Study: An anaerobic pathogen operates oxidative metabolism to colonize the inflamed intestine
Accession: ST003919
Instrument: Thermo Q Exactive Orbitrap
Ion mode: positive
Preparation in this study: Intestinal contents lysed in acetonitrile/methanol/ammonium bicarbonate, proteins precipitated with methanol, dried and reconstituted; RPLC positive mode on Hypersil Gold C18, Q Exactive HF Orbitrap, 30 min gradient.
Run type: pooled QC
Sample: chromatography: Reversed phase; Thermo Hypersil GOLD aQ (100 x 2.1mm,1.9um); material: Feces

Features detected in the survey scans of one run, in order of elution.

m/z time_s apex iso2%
102.1278 1222 3.4e5 -
92.0372 1224 1.0e6 -
112.0179 1226 6.1e5 -
81.5211 1226 4.0e5 -
403.3531 1226 3.7e5 -
87.0809 1228 7.6e5 -
90.5262 1228 7.2e5 -
72.0807 1229 3.7e5 -
118.0862 1233 1.9e6 -
111.0202 1234 1.6e6 -
92.0372 1234 9.8e5 -
112.0179 1234 6.0e5 -
85.0846 1235 3.7e5 -
99.0555 1236 5.5e5 -
107.9668 1238 5.8e5 -
74.0964 1239 2.3e6 -
90.5262 1240 7.8e5 -
111.0202 1242 1.5e6 -
81.5211 1242 4.1e5 -
80.0498 1242 1.5e6 -
92.0372 1242 1.0e6 -
87.0809 1242 7.4e5 -
107.9668 1242 5.7e5 -
74.0600 1243 4.6e5 -
83.0609 1243 1.8e6 -
102.0340 1243 6.9e5 -
81.5211 1244 4.4e5 -
99.5124 1246 5.5e5 -
92.0372 1247 1.0e6 -
87.0808 1247 7.7e5 -
74.0964 1251 2.1e6 -
99.0555 1251 5.9e5 -
118.0862 1252 1.9e6 -
111.0202 1253 1.6e6 -
80.0498 1253 1.6e6 -
72.0808 1253 4.0e5 -
546.4882 1255 7.5e5 8
99.0555 1255 5.2e5 -
87.0809 1256 7.5e5 -
111.0202 1259 1.6e6 -
118.0862 1261 2.0e6 -
102.0340 1261 6.9e5 -
107.9668 1261 5.9e5 -
83.0609 1263 1.8e6 -
99.0555 1265 5.3e5 -
74.0964 1266 1.9e6 -
92.0373 1268 1.0e6 -
90.5262 1268 7.9e5 -
112.0179 1268 6.7e5 -
81.5211 1268 4.4e5 -
87.0809 1269 7.4e5 -
99.0555 1272 5.9e5 -
107.9668 1272 5.8e5 -
87.0809 1273 7.2e5 -
83.0610 1277 1.5e6 -
90.5262 1277 7.5e5 -
102.0340 1277 5.2e5 -
111.0202 1280 1.5e6 -
87.0809 1280 7.6e5 -
99.5124 1280 6.0e5 -
73.0648 1280 3.7e5 -
74.0964 1281 1.7e6 -
102.0340 1283 6.3e5 -
72.0808 1284 4.0e5 -
111.0202 1285 1.6e6 -
107.9668 1285 6.1e5 -
80.0498 1287 1.6e6 -
87.0809 1288 8.0e5 -
81.5211 1289 3.9e5 -
90.5262 1289 8.2e5 -
102.0340 1293 6.4e5 -
99.0555 1293 6.4e5 -
72.0808 1295 3.8e5 -
73.0648 1296 3.6e5 -
74.0964 1298 1.7e6 -
80.0498 1298 1.6e6 -
81.5211 1298 4.4e5 -
87.0809 1299 7.4e5 -
102.0340 1299 6.9e5 -
83.0609 1300 1.8e6 -
111.0202 1300 1.7e6 -
80.0498 1300 1.6e6 -
90.5262 1300 7.9e5 -
112.0179 1300 6.7e5 -
72.0808 1304 3.7e5 -
92.0372 1307 9.2e5 -
102.0340 1308 6.3e5 -
74.0964 1308 1.5e6 -
90.5262 1308 8.1e5 -
107.9668 1308 6.0e5 -
81.5212 1308 4.3e5 -
102.0340 1310 5.5e5 -
72.0808 1310 3.9e5 -
81.5211 1311 4.1e5 -
90.5262 1312 7.9e5 -
87.0809 1312 7.4e5 -
112.0179 1312 6.6e5 -
72.0808 1317 3.7e5 -
92.0372 1319 1.0e6 -
87.0809 1319 7.6e5 -
144.9823 1319 4.3e5 -
73.0648 1319 3.6e5 -
628.1948 1320 4.6e5 40
80.0498 1324 1.6e6 -
107.9668 1324 5.7e5 -
74.0964 1327 1.4e6 -
102.0340 1328 7.0e5 -
99.0555 1328 5.7e5 -
81.5211 1328 4.1e5 -
92.0372 1329 1.0e6 -
139.9880 1329 4.2e5 -
80.0498 1330 1.6e6 -
112.0179 1330 6.5e5 -
90.5262 1331 8.9e5 -
87.0809 1331 7.1e5 -
118.0862 1334 1.7e6 -
90.5262 1334 7.4e5 -
72.0808 1334 3.9e5 -
111.0202 1336 1.5e6 -
72.0808 1338 3.9e5 -
83.0609 1339 1.8e6 -
111.0202 1339 1.7e6 -
228.1960 1339 1.4e6 -
408.3085 1339 1.2e6 4
112.0179 1339 7.0e5 -
244.1908 1339 6.1e5 -
209.1537 1339 4.7e5 -
208.1697 1339 3.9e5 -
80.0498 1341 1.7e6 -
92.0372 1341 1.1e6 -
87.0809 1342 8.1e5 -
81.5211 1342 5.1e5 -
112.0179 1344 6.6e5 -
99.0555 1344 5.6e5 -
107.9668 1347 5.5e5 -
581.1762 1347 3.5e5 7
99.0555 1352 6.3e5 -
72.0808 1352 3.8e5 -
81.5211 1353 4.3e5 -
92.0372 1354 1.0e6 -
90.5262 1357 8.5e5 -
112.0179 1361 6.5e5 -
74.0600 1361 4.8e5 -
74.0964 1362 1.1e6 -
90.5262 1362 8.5e5 -
83.0609 1365 2.0e6 -
80.0498 1365 1.7e6 -
99.0555 1365 6.6e5 -
72.0808 1365 3.9e5 -
554.1760 1366 8.8e5 29
582.2071 1366 3.8e5 29
228.1960 1368 1.9e6 1
226.1802 1368 1.6e6 -
244.1908 1368 1.1e6 -
92.0372 1368 1.0e6 -
81.5211 1368 5.1e5 -
83.0610 1370 1.9e6 -
408.3084 1370 8.0e5 4
87.0809 1370 7.7e5 -
112.0179 1370 7.2e5 -
107.9668 1370 5.7e5 -
90.5073 1370 3.7e5 -
162.0762 1373 9.9e5 -
90.5262 1373 8.2e5 -
118.0862 1374 1.9e6 -
99.0555 1377 6.4e5 -
102.0342 1379 4.8e5 -
87.0809 1382 7.1e5 -
102.0341 1386 5.5e5 -
118.0862 1387 1.8e6 -
81.5211 1387 4.1e5 -
72.0808 1388 3.6e5 -
111.0202 1389 1.5e6 -
74.0601 1389 4.3e5 -
92.0372 1390 9.7e5 -
80.0498 1392 1.6e6 -
83.0609 1392 1.8e6 -
107.9668 1392 5.5e5 -
111.0202 1394 1.7e6 -
92.0372 1396 1.0e6 -
99.5124 1396 5.9e5 -
107.9668 1396 5.3e5 -
92.0372 1400 9.9e5 -
118.0862 1400 1.8e6 -
80.0498 1400 1.6e6 -
73.0648 1402 3.6e5 -
81.5211 1403 5.1e5 -
72.0808 1403 3.6e5 -
99.5124 1405 6.0e5 -
90.5262 1407 1.4e6 -
184.9857 1407 5.1e5 -
85.0848 1407 3.4e5 -
83.0609 1407 1.8e6 -
102.0340 1407 1.3e6 -
87.0809 1409 8.2e5 -
111.0202 1409 1.8e6 -
80.0498 1409 1.7e6 -
112.0179 1409 7.1e5 -
144.9822 1409 4.5e5 -
90.5073 1409 3.7e5 -
99.5124 1411 5.4e5 -
73.0648 1411 3.4e5 -
92.0372 1412 1.1e6 -
94.0454 1412 4.4e5 -
87.0809 1413 7.2e5 -
99.0555 1413 6.9e5 -
118.0862 1414 1.8e6 -
72.0808 1415 3.6e5 -
167.0129 1416 6.5e5 -
99.5313 1416 4.0e5 -
80.0498 1417 1.7e6 -
81.5211 1417 8.6e5 -
125.9863 1417 6.3e5 -
94.0454 1417 4.4e5 -
111.0391 1417 4.2e5 -
268.2455 1418 4.0e5 -
83.0609 1419 1.9e6 -
87.0809 1419 7.8e5 -
73.0648 1421 3.6e5 -
81.5211 1422 7.4e5 -
111.0391 1422 3.9e5 -
110.0200 1424 3.7e5 -
72.0808 1425 3.4e5 -
92.0372 1427 1.1e6 -
74.0964 1427 6.7e5 -
81.5211 1427 6.6e5 -
112.0179 1427 6.4e5 -
110.0200 1427 3.8e5 -
87.0809 1428 7.5e5 -
83.0609 1429 1.8e6 -
74.0964 1430 6.1e5 -
74.0601 1430 4.7e5 -
118.0862 1431 1.9e6 -
92.0372 1432 9.5e5 -
118.0862 1433 1.9e6 -
99.0555 1433 7.2e5 -
74.0600 1433 4.9e5 -
72.0808 1433 3.6e5 -
90.5262 1433 1.0e6 -
87.0809 1433 7.0e5 -
107.9668 1434 4.8e5 -
110.0200 1435 5.3e5 -
112.0179 1436 4.2e5 -
110.0200 1438 5.9e5 -
83.0609 1438 1.7e6 -
81.5212 1439 4.7e5 -
90.5262 1440 1.1e6 -
87.0809 1440 7.2e5 -
112.0178 1440 4.4e5 -
74.0600 1440 4.1e5 -
118.0862 1441 2.1e6 -
85.0846 1441 3.7e5 -
107.9668 1443 4.4e5 -
90.5262 1444 1.0e6 -
73.0648 1444 3.9e5 -
118.0862 1445 2.1e6 -
80.0498 1445 1.0e6 -
85.0846 1446 3.6e5 -
90.5262 1447 1.0e6 -
92.0372 1447 9.0e5 -
81.5211 1448 4.5e5 -
92.0372 1450 9.4e5 -
80.0498 1450 1.0e6 -
110.0200 1450 9.7e5 -
107.9668 1450 4.2e5 -
81.5211 1450 4.8e5 -
87.0808 1450 7.1e5 -
90.5262 1451 9.9e5 -
80.0498 1451 9.6e5 -
73.0648 1451 3.8e5 -
87.0809 1452 6.6e5 -
113.9636 1452 3.7e5 -
80.0498 1453 9.8e5 -
107.9668 1453 4.3e5 -
74.0964 1453 4.2e5 -
74.0600 1454 4.2e5 -
118.0862 1454 2.1e6 -
83.0609 1454 1.8e6 -
92.0372 1454 7.9e5 -
106.0863 1454 3.6e5 -
90.5262 1456 9.0e5 -
81.5211 1456 4.1e5 -
89.5071 1456 3.9e5 -
81.5212 1456 4.1e5 -
102.0340 1457 7.1e5 -
92.0372 1457 7.8e5 -
89.5071 1457 3.6e5 -
80.0498 1458 9.3e5 -
90.5262 1460 9.3e5 -
102.0342 1460 3.9e5 -
73.0648 1460 3.5e5 -
81.5212 1460 3.5e5 -
85.0846 1460 4.0e5 -
118.0862 1461 2.3e6 -
107.9668 1462 4.3e5 -
92.0372 1462 7.6e5 -
87.0809 1462 6.7e5 -
158.0030 1462 5.6e5 -
83.0609 1462 1.6e6 -
81.5211 1463 3.7e5 -
134.0812 1464 4.5e5 -
107.9668 1465 4.4e5 -
99.0555 1465 6.3e5 -
80.0498 1466 8.4e5 -
158.0030 1467 5.7e5 -
110.0200 1468 1.1e6 -
92.0372 1468 7.6e5 -
102.0340 1468 5.9e5 -
87.0809 1468 5.7e5 -
74.0600 1468 4.0e5 -
74.0964 1468 3.9e5 -
83.0609 1468 1.6e6 -
89.5071 1468 4.5e5 -
81.5211 1468 4.0e5 -
80.0498 1468 8.2e5 -
102.0340 1468 6.0e5 -
87.0809 1469 6.1e5 -
90.5262 1470 8.8e5 -
83.0609 1471 1.6e6 -
80.0498 1471 8.3e5 -
99.0555 1471 6.6e5 -
102.0340 1471 6.1e5 -
113.9637 1471 5.5e5 -
89.5071 1471 4.9e5 -
106.0863 1471 4.3e5 -
92.0373 1472 6.7e5 -
89.5071 1473 4.7e5 -
90.5262 1473 8.4e5 -
87.0809 1473 5.5e5 -
74.0964 1473 3.6e5 -
99.0555 1475 6.4e5 -
158.0030 1475 6.1e5 -
87.0809 1475 5.8e5 -
89.5071 1476 4.8e5 -
80.0498 1476 7.9e5 -
107.9668 1476 4.0e5 -
83.0610 1477 1.6e6 -
110.0200 1477 1.2e6 -
102.0340 1477 5.6e5 -
81.5211 1477 4.0e5 -
89.5071 1477 5.0e5 -
107.9668 1477 3.8e5 -
90.5262 1480 8.9e5 -
107.9668 1480 3.5e5 -
83.0609 1481 1.6e6 -
99.0555 1482 6.1e5 -
81.5212 1482 3.8e5 -
141.9587 1482 4.6e5 -
110.0200 1483 1.2e6 -
106.0863 1483 4.7e5 -
107.9668 1483 3.6e5 -
154.9903 1485 4.4e5 -
89.5071 1485 4.8e5 -
107.9668 1485 3.5e5 -
102.0340 1486 5.4e5 -
81.5211 1487 3.7e5 -
85.0849 1488 4.0e5 -
83.0609 1489 1.4e6 -
81.5211 1489 3.6e5 -
87.0809 1489 5.4e5 -
99.0555 1490 6.5e5 -
85.0848 1490 4.4e5 -
90.5262 1490 8.5e5 -
113.9637 1490 7.6e5 -
87.0809 1490 5.4e5 -
83.0610 1491 1.1e6 -
81.5211 1491 3.6e5 -
80.0498 1491 6.4e5 -
141.9587 1492 5.3e5 -
87.0809 1492 5.3e5 -
89.5071 1492 5.0e5 -
106.0863 1493 5.1e5 -
102.0339 1493 4.3e5 -
90.5262 1494 8.7e5 -
92.0372 1494 5.3e5 -
141.9587 1494 4.9e5 -
89.5071 1495 4.7e5 -
83.0609 1496 1.3e6 -
134.0812 1496 5.1e5 -
81.5211 1496 3.4e5 -
90.5262 1496 8.4e5 -
102.0340 1496 4.3e5 -
113.9637 1498 7.6e5 -
80.0498 1498 6.2e5 -
99.0555 1498 5.8e5 -
89.5071 1498 5.2e5 -
87.0809 1499 5.3e5 -
90.5262 1499 8.5e5 -
81.5211 1499 3.6e5 -
106.0863 1501 5.0e5 -
102.0340 1501 4.3e5 -
83.0609 1502 1.4e6 -
199.9879 1502 6.4e5 -
99.0556 1502 5.5e5 -
80.0498 1503 6.1e5 -
99.0555 1503 6.4e5 -
118.0862 1504 2.4e6 -
137.9876 1504 4.0e5 -
134.0812 1504 5.0e5 -
89.5071 1504 5.0e5 -
